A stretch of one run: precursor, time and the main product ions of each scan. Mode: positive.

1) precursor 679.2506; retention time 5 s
(365.1366, 100); (337.1050, 51); (366.1396, 21); (338.1097, 13); (367.1440, 3); (365.0589, 2); (243.1001, 1); (391.0802, 1); (339.1148, 1)

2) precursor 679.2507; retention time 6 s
(365.1368, 100); (337.1048, 51); (366.1400, 20); (338.1086, 9); (367.1393, 2); (365.0494, 2); (365.0186, 2)

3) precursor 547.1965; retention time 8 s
(337.1049, 100); (338.1090, 20); (233.0790, 17); (339.1087, 2); (234.0854, 1)

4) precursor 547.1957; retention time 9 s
(337.1055, 100); (338.1101, 20); (233.0787, 14); (339.1105, 2); (234.0829, 1)

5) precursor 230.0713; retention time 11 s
(105.0336, 100); (149.0609, 66); (215.0228, 21); (197.0128, 17); (150.0628, 10); (118.9430, 9); (95.0489, 8); (179.0030, 7); (181.9532, 6); (160.9903, 6)

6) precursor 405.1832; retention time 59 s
(217.0774, 100); (245.0724, 79); (263.0826, 50); (235.0874, 43); (199.0660, 40); (218.0804, 10); (181.0542, 10); (227.0625, 9); (246.0759, 7); (341.1706, 6)

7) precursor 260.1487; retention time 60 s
(171.0879, 100); (180.0932, 64); (217.0770, 50); (199.0663, 21); (127.0531, 16); (118.0478, 14); (144.0643, 14); (162.0832, 13); (125.0974, 11); (235.0870, 10)

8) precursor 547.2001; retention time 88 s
(337.1096, 100); (338.1123, 18); (233.0820, 12); (339.1174, 3); (149.0617, 2); (234.0866, 1); (139.0383, 1); (291.0914, 1)

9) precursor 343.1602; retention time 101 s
(105.0357, 100); (163.0784, 95); (164.0812, 15); (106.0389, 8); (181.0521, 5); (95.0520, 3); (257.0753, 3); (149.0623, 3); (197.0138, 2); (215.0255, 2)

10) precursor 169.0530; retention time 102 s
(111.0094, 100); (126.0347, 35); (141.0571, 28); (84.9614, 18); (111.0448, 9); (69.0008, 7); (124.0180, 7); (81.0358, 6); (142.0593, 5); (109.0668, 4)

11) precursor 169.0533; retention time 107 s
(111.0097, 100); (126.0338, 34); (141.0573, 32); (68.9989, 11); (84.9625, 10); (112.0130, 7); (111.0469, 4); (109.0299, 3); (102.9737, 3); (97.0312, 2)

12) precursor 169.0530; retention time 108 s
(111.0101, 100); (126.0337, 29); (141.0576, 26); (68.9999, 10); (124.0192, 8); (84.9606, 6); (112.0121, 4); (81.0369, 3); (111.0445, 3); (99.0070, 3)

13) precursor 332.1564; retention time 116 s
(149.0631, 100); (105.0362, 32); (150.0674, 10); (106.0387, 2); (137.0615, 1); (95.0536, 1); (167.0733, 1)

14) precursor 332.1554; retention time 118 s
(149.0631, 100); (105.0360, 25); (150.0668, 10); (106.0398, 2); (167.0761, 1); (151.0689, 1)

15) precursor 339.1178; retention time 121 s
(337.1121, 100); (105.0353, 51); (163.0792, 41); (339.1145, 7); (215.0230, 6); (149.0632, 5); (231.0021, 5)

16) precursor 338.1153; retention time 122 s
(338.1170, 100); (105.0351, 65); (215.0260, 38); (197.0152, 26)

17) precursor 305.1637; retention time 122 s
(305.1641, 100); (137.0633, 93); (138.0665, 8); (122.0395, 5); (241.0943, 4); (181.0681, 3); (105.0406, 3); (153.0771, 3); (267.0648, 3); (217.0425, 2)

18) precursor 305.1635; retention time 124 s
(305.1631, 100); (137.0632, 76); (138.0662, 8); (122.0395, 5); (213.0950, 3); (105.0357, 3); (137.0385, 3); (181.0685, 3); (151.0414, 2); (153.0748, 2)

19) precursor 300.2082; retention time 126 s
(137.0635, 100); (89.0625, 20); (133.0901, 11); (105.0372, 9); (181.0678, 7); (122.0400, 5); (177.1180, 5); (241.0943, 5); (207.1110, 4); (153.0739, 4)

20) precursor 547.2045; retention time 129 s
(337.1125, 100); (338.1156, 18); (233.0844, 15); (339.1161, 3); (234.0874, 2); (149.0643, 2); (303.0910, 1); (401.0877, 1)

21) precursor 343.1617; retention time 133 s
(163.0789, 100); (105.0361, 99); (185.0854, 41); (153.0583, 24); (125.0633, 12); (154.0655, 12); (164.0829, 9); (106.0400, 9); (169.0545, 4); (170.0612, 3)

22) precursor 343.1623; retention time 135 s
(105.0363, 100); (163.0797, 94); (185.0850, 56); (153.0590, 38); (154.0659, 17); (106.0397, 10); (164.0836, 7); (125.0623, 7); (169.0517, 3); (181.0550, 3)

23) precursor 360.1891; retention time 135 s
(163.0795, 100); (105.0363, 90); (181.0552, 19); (164.0828, 12); (197.0852, 6); (153.0574, 4); (185.0853, 4); (259.0542, 4); (179.0724, 3)

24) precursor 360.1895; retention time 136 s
(163.0799, 100); (105.0361, 83); (181.0544, 25); (164.0825, 8); (182.0578, 7); (106.0403, 6); (149.0648, 6); (215.0269, 4); (95.0496, 4); (151.0456, 4)

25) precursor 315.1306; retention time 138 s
(149.0637, 100); (105.0364, 39); (102.0942, 14); (150.0677, 8); (123.1211, 4); (106.0399, 4); (84.0832, 2); (81.0722, 1); (103.0951, 1); (128.1100, 1)

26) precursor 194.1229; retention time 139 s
(151.0437, 100); (135.0489, 23); (107.0504, 22); (108.0246, 7); (149.0661, 5)

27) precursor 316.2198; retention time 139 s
(149.0637, 100); (105.0365, 43); (102.0941, 21); (150.0681, 9); (123.1201, 8); (316.2210, 4); (106.0402, 4); (115.0419, 3); (81.0723, 3); (128.1107, 3)

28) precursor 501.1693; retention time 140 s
(501.1712, 100); (283.1604, 13); (261.1174, 11); (149.0647, 10); (283.0315, 8); (241.1450, 7); (153.9560, 7); (185.0894, 6); (317.0926, 5); (105.0353, 5)

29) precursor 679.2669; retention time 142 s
(365.1460, 100); (337.1142, 53); (366.1466, 20); (338.1188, 9); (367.1502, 3); (185.0863, 2); (339.1559, 1); (339.1195, 1)

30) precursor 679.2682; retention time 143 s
(365.1456, 100); (337.1122, 52); (366.1492, 23); (338.1193, 10); (367.1536, 3); (185.0880, 2); (339.1204, 2); (243.1057, 1); (366.0938, 1); (163.0805, 1)

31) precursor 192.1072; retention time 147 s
(192.1078, 100); (150.0958, 53); (134.0639, 31); (108.0836, 22); (149.0879, 20); (107.0760, 17); (181.0762, 6); (135.0480, 5); (95.0879, 5); (81.0731, 5)

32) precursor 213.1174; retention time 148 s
(105.0375, 100); (149.0639, 37); (167.0753, 17); (106.0411, 12); (107.0537, 10); (95.0518, 8); (77.0418, 6); (96.0567, 5); (135.0852, 5); (124.0545, 4)

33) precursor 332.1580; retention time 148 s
(149.0646, 100); (105.0365, 23); (150.0674, 12); (303.1512, 2); (215.0261, 1); (106.0384, 1); (95.0513, 1)

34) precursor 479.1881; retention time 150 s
(251.1324, 100); (185.0862, 80); (197.0869, 78); (209.0870, 76); (227.0974, 53); (194.0627, 49); (167.0746, 38); (263.1007, 28); (251.1013, 25); (178.0680, 24)

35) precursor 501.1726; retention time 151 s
(501.1725, 100); (185.0874, 12); (186.0885, 3); (317.0928, 3); (268.0794, 3); (153.0584, 2); (187.0939, 2); (259.0773, 2); (403.0976, 2); (169.0544, 2)

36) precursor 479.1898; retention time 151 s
(209.0869, 100); (185.0863, 98); (197.0859, 89); (251.1325, 85); (194.0621, 72); (227.0987, 63); (167.0753, 52); (263.0983, 33); (251.0976, 29); (281.1089, 25)

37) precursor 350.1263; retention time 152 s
(106.0684, 100); (160.0480, 31); (174.0600, 29); (192.0528, 23); (164.0573, 23); (114.0041, 22); (118.0686, 21); (185.0856, 16); (146.0651, 14); (165.0696, 12)

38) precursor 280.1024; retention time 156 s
(124.0909, 100); (204.0501, 61); (108.0479, 58); (156.0165, 48); (92.0526, 35); (213.1199, 20); (186.0389, 13); (125.0936, 8); (122.0750, 8); (205.0531, 6)

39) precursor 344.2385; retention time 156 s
(163.0806, 100); (105.0372, 93); (89.0633, 41); (133.0903, 40); (164.0830, 16); (177.1177, 13); (106.0411, 9); (185.0883, 8); (153.0607, 7); (327.2085, 7)

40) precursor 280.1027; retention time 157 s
(124.0910, 100); (108.0480, 61); (204.0503, 60); (156.0166, 48); (92.0528, 37); (213.1204, 19); (186.0394, 13); (122.0752, 8); (125.0938, 8); (110.0639, 6)

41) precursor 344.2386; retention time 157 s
(105.0373, 100); (163.0799, 94); (89.0628, 46); (133.0911, 33); (177.1181, 11); (164.0820, 10); (106.0415, 10); (185.0857, 5); (153.0581, 4); (327.2160, 4)

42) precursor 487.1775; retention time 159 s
(301.0826, 100); (209.0849, 41); (302.0847, 15); (210.0871, 5); (303.0799, 4); (226.0319, 2); (485.2173, 2); (241.1462, 2); (243.0661, 2); (299.1530, 2)

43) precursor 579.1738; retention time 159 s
(301.0824, 100); (302.0835, 15); (337.1133, 11); (267.1270, 8); (303.0801, 6); (365.1459, 5); (366.1540, 5); (299.1554, 5); (338.1185, 2); (267.1652, 2)

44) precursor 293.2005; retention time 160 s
(202.1142, 100); (102.0954, 72); (145.0543, 48); (123.1203, 31); (81.0741, 14); (203.1157, 14); (101.0274, 12); (215.0268, 11); (84.0835, 11); (128.1095, 8)

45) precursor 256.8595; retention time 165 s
(102.0948, 100); (123.1207, 39); (202.1142, 32); (145.0545, 27); (81.0729, 22); (84.0844, 19); (128.1090, 11); (95.0899, 9); (103.0969, 8); (105.0357, 7)

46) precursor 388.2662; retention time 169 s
(89.0632, 100); (133.0901, 95); (177.1186, 30); (371.2383, 14); (134.0909, 6); (233.0831, 6); (285.0799, 5); (221.1422, 5); (239.1566, 4); (360.1272, 4)

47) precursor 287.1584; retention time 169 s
(167.0749, 100); (163.0812, 33); (107.0532, 31); (135.0853, 20); (195.1083, 19); (168.0802, 12); (105.0747, 8); (180.0860, 6); (164.0864, 6); (105.0367, 5)

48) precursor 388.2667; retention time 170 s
(89.0631, 100); (133.0906, 93); (177.1199, 37); (371.2345, 14); (327.2102, 9); (90.0673, 7); (233.0826, 6); (87.0480, 6); (131.0767, 5); (200.1423, 4)

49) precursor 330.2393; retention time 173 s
(149.0648, 100); (105.0376, 25); (116.1108, 12); (150.0693, 7); (123.1219, 3); (81.0723, 1); (115.0427, 1); (84.0854, 1); (95.0891, 1)

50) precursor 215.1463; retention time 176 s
(154.1282, 100); (109.1045, 35); (137.1017, 30); (119.0898, 17); (91.0593, 16); (126.1325, 10); (172.1419, 10); (93.0727, 9); (136.1166, 9); (95.0889, 9)

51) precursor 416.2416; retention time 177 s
(216.1305, 100); (159.0710, 36); (123.1212, 24); (202.1139, 17); (416.2413, 16); (115.0428, 10); (217.1337, 10); (242.1469, 8); (102.0955, 7); (99.0470, 5)

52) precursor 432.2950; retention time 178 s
(133.0908, 100); (89.0631, 72); (177.1186, 30); (415.2675, 18); (134.0948, 9); (249.0752, 7); (231.0632, 6); (90.0670, 4); (221.1467, 4); (371.2410, 4)

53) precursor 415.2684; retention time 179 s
(202.1144, 100); (89.0629, 47); (145.0550, 38); (123.1213, 31); (133.0897, 30); (216.1307, 30); (239.1359, 16); (203.1163, 12); (159.0707, 10); (228.1290, 7)

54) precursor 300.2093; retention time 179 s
(202.1145, 100); (102.0951, 94); (216.1304, 45); (231.0624, 44); (123.1212, 44); (145.0547, 43); (249.0738, 27); (159.0703, 23); (81.0732, 18); (84.0844, 17)

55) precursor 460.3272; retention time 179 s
(305.1014, 100); (249.0733, 49); (231.0618, 45); (287.0895, 37); (133.0903, 19); (247.0924, 18); (458.2034, 17); (89.0633, 13); (440.1877, 12); (442.2028, 11)

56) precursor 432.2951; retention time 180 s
(133.0909, 100); (89.0631, 78); (249.0731, 35); (177.1190, 25); (231.0614, 24); (415.2671, 12); (134.0944, 10); (149.0661, 8); (213.0465, 7); (87.0480, 7)

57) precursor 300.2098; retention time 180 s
(202.1143, 100); (102.0957, 88); (231.0634, 83); (123.1210, 59); (145.0556, 56); (227.0664, 56); (249.0746, 55); (184.0231, 30); (99.0477, 29); (216.1298, 28)

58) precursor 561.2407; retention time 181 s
(337.1175, 100); (249.0754, 97); (387.1467, 70); (231.0625, 45); (213.0521, 13); (338.1182, 12); (388.1485, 11); (250.0798, 8); (277.0791, 8); (527.1813, 8)

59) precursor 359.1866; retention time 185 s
(235.0939, 100); (217.0833, 77); (163.0814, 68); (105.0372, 47); (199.0719, 31); (233.0786, 11); (215.0685, 9); (218.0865, 8); (236.0974, 8); (164.0836, 6)

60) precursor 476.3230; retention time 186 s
(133.0913, 100); (89.0635, 80); (177.1190, 33); (459.2966, 18); (134.0945, 9); (216.1306, 6); (265.1525, 6); (267.1684, 6); (221.1462, 5); (178.1217, 5)

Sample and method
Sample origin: Homo sapiens
Acquired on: maXis
Preparation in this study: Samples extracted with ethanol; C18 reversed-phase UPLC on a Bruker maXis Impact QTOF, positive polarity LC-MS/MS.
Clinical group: healthy late preterm infant
Material: oral cavity swab
Method: C18 RP-UPLC maXis Impact positive mode
